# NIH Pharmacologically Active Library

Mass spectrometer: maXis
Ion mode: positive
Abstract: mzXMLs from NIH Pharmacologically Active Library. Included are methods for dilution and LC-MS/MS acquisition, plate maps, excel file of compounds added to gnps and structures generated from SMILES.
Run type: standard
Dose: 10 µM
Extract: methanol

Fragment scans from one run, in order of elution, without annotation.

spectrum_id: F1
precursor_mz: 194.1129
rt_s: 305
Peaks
179.089: 9
166.086: 23
163.099: 9
152.065: 19
151.060: 53
150.054: 72
141.068: 8
135.064: 26
134.098: 8
134.060: 100
133.987: 10
133.906: 9
126.960: 10
110.059: 8
108.080: 8
107.072: 9
106.065: 18
97.992: 8
97.062: 8
95.084: 8
75.996: 11
48.048: 11
$$$$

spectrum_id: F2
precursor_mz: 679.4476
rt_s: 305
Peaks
679.458: 100
677.421: 5
622.434: 7
548.158: 8
544.613: 5
519.824: 5
517.824: 6
492.135: 5
474.784: 8
460.746: 6
457.313: 6
449.528: 7
438.181: 5
363.137: 6
353.088: 6
344.942: 9
340.123: 6
318.918: 7
316.105: 7
263.091: 6
159.157: 7
136.068: 7
$$$$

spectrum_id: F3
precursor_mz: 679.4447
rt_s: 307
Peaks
677.872: 74
670.497: 75
618.290: 82
603.385: 77
559.573: 79
536.464: 74
519.225: 77
494.801: 100
459.854: 74
455.940: 67
440.196: 75
438.165: 74
425.270: 77
412.945: 75
356.876: 67
355.175: 70
331.222: 65
317.111: 77
273.168: 68
243.950: 81
238.052: 77
133.982: 86
$$$$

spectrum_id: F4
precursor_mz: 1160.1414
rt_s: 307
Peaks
943.971: 32
895.938: 25
810.660: 25
672.994: 28
610.225: 23
597.956: 25
507.805: 27
496.907: 28
463.245: 32
461.922: 28
388.131: 25
355.122: 30
274.014: 25
243.130: 27
241.064: 27
240.175: 25
239.202: 24
239.162: 100
239.088: 50
238.113: 31
237.119: 23
208.008: 22
$$$$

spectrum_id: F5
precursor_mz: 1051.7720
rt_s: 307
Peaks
943.976: 17
794.802: 19
753.608: 19
723.090: 18
720.818: 16
720.620: 21
718.703: 22
714.605: 16
668.962: 19
619.696: 16
538.394: 43
538.199: 14
537.391: 100
536.367: 19
523.128: 15
454.275: 14
356.902: 14
347.879: 17
298.322: 14
250.762: 17
242.107: 19
129.045: 15
$$$$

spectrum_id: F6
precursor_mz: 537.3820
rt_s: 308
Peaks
534.833: 82
405.183: 70
402.839: 84
364.189: 79
349.016: 91
331.103: 77
324.175: 77
323.229: 81
322.925: 70
322.146: 74
303.123: 81
299.199: 82
274.159: 72
265.168: 79
257.111: 81
249.726: 84
249.151: 72
239.161: 86
233.148: 74
211.169: 68
167.085: 100
157.079: 72
$$$$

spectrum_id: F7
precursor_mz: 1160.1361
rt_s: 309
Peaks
1135.904: 30
1032.828: 37
1004.679: 28
974.072: 28
945.007: 29
816.695: 28
814.648: 28
808.026: 32
670.038: 28
612.976: 34
413.300: 39
409.175: 33
326.897: 32
257.159: 29
240.157: 30
239.159: 100
237.156: 34
237.106: 34
223.129: 28
142.143: 34
132.989: 29
109.951: 37
$$$$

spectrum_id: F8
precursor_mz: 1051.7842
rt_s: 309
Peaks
944.128: 16
943.994: 18
806.183: 14
748.976: 15
696.183: 17
690.821: 16
663.855: 16
661.083: 13
651.767: 14
539.423: 29
539.383: 18
538.400: 18
537.391: 100
520.836: 18
480.927: 16
476.025: 16
452.876: 14
447.180: 14
445.847: 17
323.809: 14
132.981: 13
129.052: 18
$$$$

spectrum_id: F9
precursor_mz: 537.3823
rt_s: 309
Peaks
499.359: 60
439.165: 85
436.787: 65
409.173: 65
401.769: 73
393.968: 84
389.776: 73
376.213: 71
363.840: 61
323.229: 60
322.007: 60
313.189: 74
284.189: 94
277.054: 71
255.887: 69
247.930: 100
219.048: 60
213.164: 58
155.986: 63
145.012: 85
130.153: 95
124.987: 87
$$$$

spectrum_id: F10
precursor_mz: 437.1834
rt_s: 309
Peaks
420.359: 63
412.197: 57
388.814: 66
365.976: 20
363.855: 61
334.148: 64
327.091: 86
320.291: 34
312.883: 39
312.819: 55
311.360: 23
303.127: 84
294.194: 93
271.864: 55
240.799: 75
234.951: 66
187.873: 100
178.986: 75
170.998: 57
107.141: 59
$$$$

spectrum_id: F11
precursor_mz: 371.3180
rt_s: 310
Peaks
337.862: 27
327.884: 17
324.272: 19
315.182: 23
269.270: 23
268.261: 100
263.951: 20
258.959: 16
257.111: 18
239.926: 16
238.153: 19
232.186: 15
173.144: 17
167.083: 35
166.998: 19
162.050: 16
147.115: 17
145.051: 15
144.005: 22
133.101: 23
95.087: 39
67.068: 18
$$$$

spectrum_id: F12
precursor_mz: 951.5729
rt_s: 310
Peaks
925.392: 7
866.204: 9
861.624: 9
842.463: 10
650.112: 7
599.700: 8
562.898: 8
540.732: 7
538.374: 11
530.767: 9
439.205: 7
438.193: 38
437.192: 100
429.191: 8
380.041: 10
378.940: 8
378.347: 8
372.390: 8
337.091: 9
324.042: 8
303.123: 9
255.992: 9
$$$$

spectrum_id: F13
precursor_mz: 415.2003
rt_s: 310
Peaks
413.285: 17
388.421: 10
355.182: 15
325.208: 27
321.960: 14
315.928: 15
314.197: 17
312.253: 31
294.180: 17
258.873: 16
256.120: 13
252.919: 16
252.185: 15
238.879: 23
235.876: 16
145.077: 15
142.075: 19
135.081: 20
132.830: 18
129.985: 17
119.086: 100
103.056: 16
$$$$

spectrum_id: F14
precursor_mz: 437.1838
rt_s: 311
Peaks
437.188: 100
383.023: 19
368.353: 18
354.174: 24
330.072: 16
304.133: 19
303.148: 16
303.121: 40
286.199: 21
269.075: 18
251.266: 27
234.101: 16
227.125: 19
227.089: 17
219.092: 19
202.112: 23
195.943: 22
171.923: 21
171.065: 16
154.021: 16
145.068: 16
135.983: 17
$$$$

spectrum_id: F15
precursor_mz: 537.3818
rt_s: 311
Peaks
436.313: 62
405.368: 65
395.475: 54
373.824: 57
369.083: 69
344.898: 62
342.724: 75
334.065: 69
325.021: 57
318.936: 68
301.165: 65
299.062: 68
276.710: 66
252.878: 93
251.046: 54
250.992: 100
226.948: 59
191.108: 63
188.862: 65
172.040: 82
154.007: 56
76.050: 59
$$$$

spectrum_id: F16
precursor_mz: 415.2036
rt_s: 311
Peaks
347.824: 19
294.894: 14
265.262: 14
264.100: 15
239.162: 13
238.869: 16
228.080: 17
191.172: 18
156.059: 18
135.078: 17
133.065: 15
123.079: 19
120.090: 15
119.086: 100
117.075: 16
115.051: 19
107.083: 13
105.036: 14
103.054: 15
99.047: 15
91.053: 29
51.062: 14
$$$$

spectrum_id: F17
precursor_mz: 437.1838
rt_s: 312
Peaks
433.723: 23
423.463: 24
422.006: 26
403.003: 26
354.886: 31
332.176: 28
329.049: 31
314.847: 27
304.119: 43
303.119: 100
277.107: 26
260.107: 36
259.100: 23
199.017: 26
195.124: 25
178.055: 24
172.132: 23
155.162: 27
145.044: 27
131.164: 28
125.019: 26
102.086: 23
$$$$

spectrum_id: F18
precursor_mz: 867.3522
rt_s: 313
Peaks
718.666: 4
715.011: 4
625.015: 5
603.767: 5
537.373: 4
512.039: 4
457.194: 4
456.193: 4
456.161: 7
455.171: 17
454.167: 26
453.166: 100
437.186: 8
414.990: 4
390.036: 6
380.760: 4
366.887: 4
331.081: 4
276.223: 3
251.841: 4
142.861: 5
133.962: 4
$$$$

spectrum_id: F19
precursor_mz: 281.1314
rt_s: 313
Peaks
236.139: 39
233.106: 40
209.985: 24
207.094: 32
197.084: 24
162.971: 43
133.064: 83
127.009: 48
119.082: 42
107.089: 100
$$$$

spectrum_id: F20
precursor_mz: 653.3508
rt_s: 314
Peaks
650.422: 7
538.740: 8
521.745: 7
503.058: 8
463.802: 8
439.195: 12
438.197: 34
437.193: 100
436.450: 8
407.178: 8
377.841: 8
359.223: 9
328.869: 10
326.163: 10
323.119: 9
287.008: 7
240.148: 7
220.994: 10
210.947: 9
159.856: 9
156.952: 9
143.001: 7
$$$$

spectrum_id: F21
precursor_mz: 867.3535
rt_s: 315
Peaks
644.895: 8
614.135: 10
558.745: 10
479.724: 9
460.930: 9
456.187: 10
456.157: 13
454.168: 30
453.171: 100
450.964: 11
445.755: 9
438.195: 9
437.197: 23
435.972: 9
404.963: 13
396.009: 10
363.198: 13
322.843: 8
294.085: 10
270.880: 9
262.101: 12
130.983: 9
$$$$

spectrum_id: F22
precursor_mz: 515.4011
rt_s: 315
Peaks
438.170: 35
437.236: 50
437.195: 100
432.145: 31
380.131: 32
374.852: 30
371.154: 28
362.895: 35
321.179: 41
306.302: 30
261.255: 35
255.986: 46
252.053: 32
248.002: 32
237.190: 44
186.924: 28
171.006: 37
161.961: 28
143.018: 37
133.030: 37
117.049: 58
115.023: 36
$$$$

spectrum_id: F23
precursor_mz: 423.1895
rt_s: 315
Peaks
421.237: 79
420.335: 62
407.274: 71
381.988: 29
375.133: 81
357.042: 56
341.226: 73
300.841: 77
298.054: 63
295.192: 60
295.099: 38
284.048: 65
283.250: 83
260.939: 87
252.903: 38
235.177: 65
210.008: 48
204.109: 67
189.165: 63
173.010: 75
137.986: 100
$$$$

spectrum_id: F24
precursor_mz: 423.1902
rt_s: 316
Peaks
421.306: 62
398.377: 81
374.852: 98
345.807: 83
344.029: 62
341.251: 100
325.093: 85
291.048: 85
285.899: 81
278.231: 77
265.103: 87
237.079: 72
233.185: 75
232.942: 81
229.024: 64
224.162: 77
205.085: 74
203.029: 83
197.053: 64
183.118: 60
182.149: 58
170.990: 79
$$$$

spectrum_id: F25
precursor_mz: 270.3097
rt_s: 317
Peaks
270.310: 100
255.143: 15
255.101: 28
239.125: 29
229.097: 23
220.021: 35
215.098: 33
214.092: 26
187.134: 33
187.096: 28
186.090: 40
176.978: 23
170.093: 32
158.187: 33
153.957: 38
150.075: 29
144.079: 37
135.943: 30
135.081: 28
117.140: 45
$$$$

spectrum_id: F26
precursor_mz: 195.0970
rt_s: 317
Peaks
185.046: 33
169.994: 26
167.062: 7
167.036: 23
165.028: 34
156.975: 35
151.032: 27
150.048: 30
149.062: 20
139.886: 36
139.045: 38
138.953: 28
134.975: 29
134.933: 28
134.063: 24
121.027: 100
120.955: 39
95.047: 42
75.008: 9
69.959: 54
$$$$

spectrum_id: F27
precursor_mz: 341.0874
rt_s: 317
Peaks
286.071: 40
280.817: 14
268.064: 12
258.050: 20
242.048: 12
241.038: 17
240.036: 100
227.074: 16
223.090: 13
214.056: 20
213.043: 15
212.040: 16
198.910: 16
186.044: 13
182.086: 15
179.064: 21
179.036: 14
176.005: 15
166.838: 13
155.085: 15
151.088: 12
114.086: 14
$$$$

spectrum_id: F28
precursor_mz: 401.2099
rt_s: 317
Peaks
385.239: 47
371.131: 39
347.171: 51
341.251: 46
298.099: 39
294.078: 55
292.197: 44
289.095: 39
287.122: 50
255.152: 58
236.981: 46
226.894: 41
203.109: 51
202.117: 56
201.108: 54
158.094: 40
138.979: 49
130.051: 44
129.056: 65
112.050: 60
111.045: 100
101.057: 50
$$$$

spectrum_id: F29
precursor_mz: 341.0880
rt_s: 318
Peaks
306.905: 10
287.074: 15
286.075: 67
286.001: 11
259.058: 12
258.046: 31
242.028: 10
241.038: 28
240.034: 100
229.040: 9
215.045: 10
214.058: 43
212.044: 12
195.887: 10
186.036: 14
182.082: 29
181.074: 10
174.903: 10
146.122: 9
144.907: 8
139.816: 9
49.958: 9
$$$$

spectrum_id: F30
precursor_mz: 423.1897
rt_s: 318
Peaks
420.249: 47
404.275: 66
393.270: 45
363.077: 47
353.197: 59
351.009: 53
323.233: 80
310.981: 70
301.120: 69
296.202: 100
277.343: 56
267.149: 66
249.041: 69
246.072: 47
200.933: 48
188.127: 48
187.009: 88
179.964: 59
179.182: 53
164.980: 50
163.012: 52
147.981: 62
$$$$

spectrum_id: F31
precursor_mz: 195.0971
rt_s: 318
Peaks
181.079: 34
175.871: 4
174.969: 44
174.099: 24
167.076: 46
166.088: 27
156.960: 25
151.057: 41
150.094: 36
150.052: 44
149.061: 47
144.067: 48
143.943: 15
139.037: 35
138.951: 45
134.058: 28
123.030: 27
122.046: 40
121.029: 100
105.095: 30
95.049: 77
$$$$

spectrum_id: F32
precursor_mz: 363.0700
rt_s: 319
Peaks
360.291: 76
359.238: 60
324.996: 50
321.115: 48
305.175: 65
261.110: 87
253.138: 74
247.113: 63
241.031: 66
237.061: 65
208.891: 58
205.131: 58
203.024: 69
196.010: 63
190.122: 48
183.080: 60
179.031: 100
172.895: 90
167.065: 50
152.061: 89
120.885: 65
118.068: 61
$$$$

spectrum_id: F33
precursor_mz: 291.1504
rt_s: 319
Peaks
262.163: 85
252.261: 81
175.124: 67
172.119: 96
163.093: 100
155.043: 62
101.950: 100
$$$$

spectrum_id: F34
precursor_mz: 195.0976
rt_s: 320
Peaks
166.086: 37
149.048: 31
145.101: 40
144.996: 37
139.054: 19
138.953: 33
135.074: 33
134.061: 30
122.026: 51
121.028: 100
95.047: 38
$$$$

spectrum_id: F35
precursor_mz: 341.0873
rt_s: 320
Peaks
314.166: 22
286.070: 33
280.861: 26
270.907: 20
263.925: 20
258.099: 28
258.046: 37
240.036: 100
227.086: 21
227.041: 22
214.051: 20
213.045: 25
208.065: 20
189.141: 22
186.031: 41
182.092: 22
180.068: 20
171.128: 25
164.972: 23
145.039: 24
110.978: 20
48.038: 26
$$$$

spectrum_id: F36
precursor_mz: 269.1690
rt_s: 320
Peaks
217.120: 40
198.130: 47
195.134: 70
185.119: 47
175.061: 40
173.131: 50
167.143: 100
165.054: 44
159.190: 40
156.051: 53
155.004: 48
154.133: 39
153.089: 43
151.146: 56
149.137: 50
137.098: 43
136.113: 44
125.100: 40
119.084: 70
109.101: 53
109.028: 47
100.095: 43
$$$$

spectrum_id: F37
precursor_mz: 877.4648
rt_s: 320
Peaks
868.614: 15
789.426: 13
648.971: 13
630.711: 13
620.748: 17
538.414: 24
537.388: 13
473.870: 14
469.926: 13
431.177: 14
381.922: 12
366.087: 16
364.085: 30
363.077: 100
348.753: 22
304.834: 14
293.144: 15
291.153: 14
291.052: 17
277.137: 18
239.091: 14
217.079: 18
$$$$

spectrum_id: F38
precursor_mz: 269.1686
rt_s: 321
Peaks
267.168: 38
196.140: 31
195.137: 52
189.990: 34
184.102: 39
175.981: 33
167.144: 87
151.143: 46
149.130: 30
147.129: 34
139.073: 100
137.100: 30
136.122: 33
134.109: 73
125.092: 44
121.101: 33
121.062: 42
110.105: 31
109.100: 69
107.088: 72
96.991: 30
95.085: 31
$$$$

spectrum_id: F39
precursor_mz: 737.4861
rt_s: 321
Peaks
735.750: 69
694.430: 89
669.467: 81
596.837: 67
592.343: 72
535.570: 83
474.779: 72
451.476: 70
422.668: 62
407.037: 61
365.843: 70
363.972: 70
359.041: 100
335.226: 78
292.241: 95
291.153: 67
259.065: 69
218.918: 67
189.023: 72
175.035: 73
146.931: 78
144.960: 66
$$$$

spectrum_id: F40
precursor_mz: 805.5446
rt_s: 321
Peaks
738.484: 9
737.518: 8
707.705: 8
558.938: 8
539.387: 7
538.399: 46
538.203: 8
537.394: 100
463.429: 10
440.818: 7
429.678: 9
387.359: 8
374.779: 9
364.158: 8
324.401: 8
293.222: 7
293.160: 7
292.160: 8
291.180: 16
291.153: 27
290.207: 8
278.902: 7
$$$$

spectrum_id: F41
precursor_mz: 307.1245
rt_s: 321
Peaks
289.139: 35
261.135: 32
226.013: 40
225.152: 41
212.238: 35
210.002: 32
197.011: 35
191.155: 44
185.989: 57
181.106: 29
173.975: 56
165.074: 68
158.981: 52
138.061: 59
137.062: 100
93.066: 37
$$$$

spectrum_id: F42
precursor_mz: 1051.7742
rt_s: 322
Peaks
903.891: 5
896.081: 5
884.062: 7
880.007: 5
873.060: 5
779.835: 5
735.539: 5
682.695: 5
676.712: 5
539.394: 16
538.395: 42
537.737: 5
537.392: 100
520.441: 7
494.084: 7
471.165: 5
457.194: 5
439.666: 9
410.356: 5
370.943: 6
341.917: 5
73.102: 7
$$$$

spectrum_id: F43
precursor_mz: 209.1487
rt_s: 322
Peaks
194.130: 81
180.112: 61
179.108: 100
170.072: 35
165.069: 15
156.995: 32
156.977: 51
151.113: 45
149.096: 60
139.976: 51
138.066: 53
135.116: 38
121.102: 48
109.059: 54
107.082: 58
106.062: 35
105.111: 49
105.069: 100
$$$$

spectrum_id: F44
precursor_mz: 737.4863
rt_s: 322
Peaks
735.496: 50
735.453: 50
686.804: 55
577.765: 47
554.068: 88
537.368: 52
499.154: 50
480.656: 59
439.858: 64
438.206: 100
437.199: 95
426.827: 56
407.189: 73
403.187: 44
377.856: 65
336.963: 53
326.915: 45
301.212: 64
298.198: 56
285.896: 52
133.081: 53
127.077: 62
$$$$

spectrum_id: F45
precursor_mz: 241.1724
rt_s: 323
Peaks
222.829: 31
210.109: 28
208.071: 34
203.089: 24
190.061: 23
186.106: 33
184.112: 100
181.101: 31
173.115: 25
172.105: 26
171.104: 27
170.966: 27
170.093: 24
165.066: 27
163.108: 30
158.091: 22
156.085: 26
153.974: 25
143.085: 27
131.969: 29
110.909: 26
66.985: 31
$$$$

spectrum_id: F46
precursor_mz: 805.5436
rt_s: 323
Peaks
648.742: 20
616.346: 31
552.514: 28
546.924: 31
539.395: 19
538.400: 48
537.393: 100
537.294: 36
536.298: 30
535.404: 24
533.885: 21
478.764: 29
455.889: 26
430.140: 26
415.196: 27
369.197: 28
352.928: 26
345.914: 25
306.895: 24
291.200: 26
269.741: 40
261.061: 32
$$$$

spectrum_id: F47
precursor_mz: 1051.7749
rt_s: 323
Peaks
943.957: 6
871.807: 10
803.298: 7
802.570: 6
754.756: 8
541.278: 5
539.398: 24
538.399: 31
537.509: 9
537.393: 100
507.818: 6
501.879: 5
483.554: 6
470.789: 5
450.761: 7
438.210: 6
437.201: 7
402.851: 6
346.281: 6
288.919: 7
281.331: 6
221.159: 5
$$$$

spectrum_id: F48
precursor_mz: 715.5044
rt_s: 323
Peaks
566.132: 43
537.391: 29
516.145: 48
499.105: 51
447.808: 43
437.216: 34
437.177: 71
435.178: 53
391.428: 47
335.029: 39
327.927: 42
317.930: 34
305.874: 48
304.181: 51
304.004: 47
303.189: 30
301.134: 39
244.893: 43
218.915: 82
202.114: 43
175.130: 55
117.092: 100
$$$$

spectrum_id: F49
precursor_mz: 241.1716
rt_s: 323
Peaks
230.923: 21
213.139: 27
210.121: 23
198.130: 37
184.109: 31
179.084: 36
172.110: 59
171.104: 100
157.077: 21
156.077: 48
151.003: 34
148.140: 21
140.950: 41
131.070: 31
131.002: 24
130.967: 35
130.047: 34
128.066: 33
119.095: 36
116.931: 23
107.077: 33
101.946: 29
$$$$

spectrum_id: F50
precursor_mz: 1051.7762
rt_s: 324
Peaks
766.222: 5
676.934: 4
581.873: 5
541.376: 4
539.399: 10
538.398: 40
537.392: 100
535.349: 7
511.264: 5
500.885: 6
456.820: 5
438.197: 7
437.194: 4
410.332: 6
390.460: 4
369.668: 5
348.228: 4
302.219: 4
301.210: 5
288.128: 4
167.103: 6
129.048: 5
$$$$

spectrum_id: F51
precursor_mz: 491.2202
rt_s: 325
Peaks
441.011: 27
423.503: 31
346.782: 26
339.251: 28
336.109: 32
335.106: 49
325.991: 27
292.095: 28
291.055: 28
215.054: 26
188.102: 34
181.102: 28
170.082: 27
167.088: 100
155.088: 31
152.069: 44
150.053: 25
147.079: 39
126.088: 55
124.075: 34
123.117: 30
90.943: 29
$$$$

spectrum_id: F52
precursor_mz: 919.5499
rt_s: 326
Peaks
789.996: 91
679.034: 23
678.954: 42
677.973: 100
675.993: 30
663.005: 24
566.948: 24
565.953: 39
545.945: 29
544.609: 23
538.399: 43
537.388: 64
515.979: 25
453.943: 30
437.194: 25
433.951: 30
405.162: 59
293.168: 24
248.915: 36
228.913: 23
180.079: 28
120.005: 25
$$$$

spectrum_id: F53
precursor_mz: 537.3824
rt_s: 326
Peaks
481.792: 75
453.771: 73
452.817: 92
412.832: 67
344.905: 73
329.887: 72
311.290: 80
306.811: 70
293.178: 70
272.215: 90
266.077: 92
257.163: 73
256.722: 83
208.014: 70
196.939: 78
178.209: 83
164.081: 77
162.974: 88
154.986: 100
134.990: 83
133.060: 77
71.016: 67
$$$$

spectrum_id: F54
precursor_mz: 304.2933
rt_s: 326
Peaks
304.293: 22
302.289: 14
274.895: 20
262.130: 20
231.822: 12
213.241: 29
212.236: 100
196.113: 19
193.119: 12
180.945: 20
160.110: 15
155.974: 17
151.145: 16
151.015: 14
150.102: 17
146.997: 15
146.095: 18
134.954: 18
130.069: 19
116.157: 16
92.040: 13
91.053: 29
$$$$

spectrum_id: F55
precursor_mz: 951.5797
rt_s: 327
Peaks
732.757: 8
622.221: 10
605.583: 9
545.166: 8
540.402: 8
539.390: 20
538.392: 24
537.388: 93
533.922: 7
501.804: 8
460.858: 8
439.197: 14
438.198: 25
438.040: 8
437.193: 100
434.444: 8
393.913: 8
372.125: 8
370.227: 8
351.997: 10
231.144: 8
170.899: 8
$$$$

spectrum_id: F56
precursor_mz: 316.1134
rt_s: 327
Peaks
311.300: 51
268.909: 47
266.983: 48
261.071: 53
248.987: 57
232.056: 60
230.032: 48
225.045: 87
208.034: 49
207.030: 47
198.966: 47
184.113: 48
181.938: 51
180.980: 45
180.084: 54
154.024: 55
149.056: 100
142.060: 49
126.013: 69
117.071: 48
105.030: 44
96.932: 45
$$$$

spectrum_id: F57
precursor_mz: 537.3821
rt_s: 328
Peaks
488.328: 94
457.829: 66
455.290: 60
425.508: 59
420.947: 59
419.172: 62
414.930: 59
407.466: 62
407.334: 72
395.063: 66
362.042: 74
288.892: 62
280.060: 87
262.962: 59
230.932: 100
229.154: 65
223.941: 69
220.946: 79
194.994: 69
162.114: 78
124.121: 68
52.035: 74
$$$$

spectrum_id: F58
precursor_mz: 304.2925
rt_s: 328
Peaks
302.167: 9
288.159: 13
266.015: 18
242.876: 16
213.228: 21
213.117: 13
212.900: 6
212.235: 100
207.031: 23
207.005: 23
168.012: 16
162.106: 18
158.976: 20
158.099: 6
91.072: 18
91.054: 24
$$$$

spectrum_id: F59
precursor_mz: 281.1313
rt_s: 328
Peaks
267.003: 8
238.150: 14
235.003: 5
234.152: 14
222.992: 11
210.124: 14
196.905: 17
182.905: 9
168.971: 14
164.071: 14
158.898: 20
149.021: 18
141.011: 7
133.094: 21
133.065: 100
132.072: 13
105.072: 14
103.048: 18
$$$$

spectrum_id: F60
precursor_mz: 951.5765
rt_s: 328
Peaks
828.718: 4
625.746: 4
587.808: 4
539.389: 5
538.440: 7
538.394: 7
537.393: 14
516.842: 5
510.275: 5
507.141: 4
453.161: 5
442.207: 4
439.202: 6
438.197: 26
437.192: 100
358.318: 4
346.015: 4
344.181: 5
303.119: 4
287.144: 4
245.117: 4
201.829: 4
$$$$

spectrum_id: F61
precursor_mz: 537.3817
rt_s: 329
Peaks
534.838: 73
503.781: 56
500.333: 55
473.930: 69
438.832: 56
438.194: 73
428.861: 58
405.829: 71
401.323: 80
385.165: 67
372.021: 58
356.016: 62
346.007: 87
339.155: 80
337.091: 65
290.081: 78
286.913: 85
256.786: 49
249.119: 71
239.131: 60
138.016: 82
136.080: 100
$$$$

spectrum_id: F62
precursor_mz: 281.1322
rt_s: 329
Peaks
236.112: 39
234.884: 38
222.128: 27
220.869: 35
213.059: 24
199.919: 20
184.116: 34
179.041: 40
170.935: 43
167.090: 30
151.079: 43
149.023: 31
139.017: 43
134.063: 39
133.066: 100
130.988: 34
130.886: 27
106.953: 33
105.068: 43
98.985: 28
97.893: 33
64.967: 28
$$$$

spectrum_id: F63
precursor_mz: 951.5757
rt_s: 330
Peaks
894.003: 7
654.845: 9
539.395: 10
538.415: 13
537.714: 7
537.400: 22
535.017: 8
518.037: 8
440.994: 8
438.192: 31
437.191: 100
435.174: 7
415.907: 10
385.294: 9
377.902: 7
369.201: 7
363.172: 7
329.956: 10
314.049: 7
245.102: 7
156.021: 7
133.062: 9
$$$$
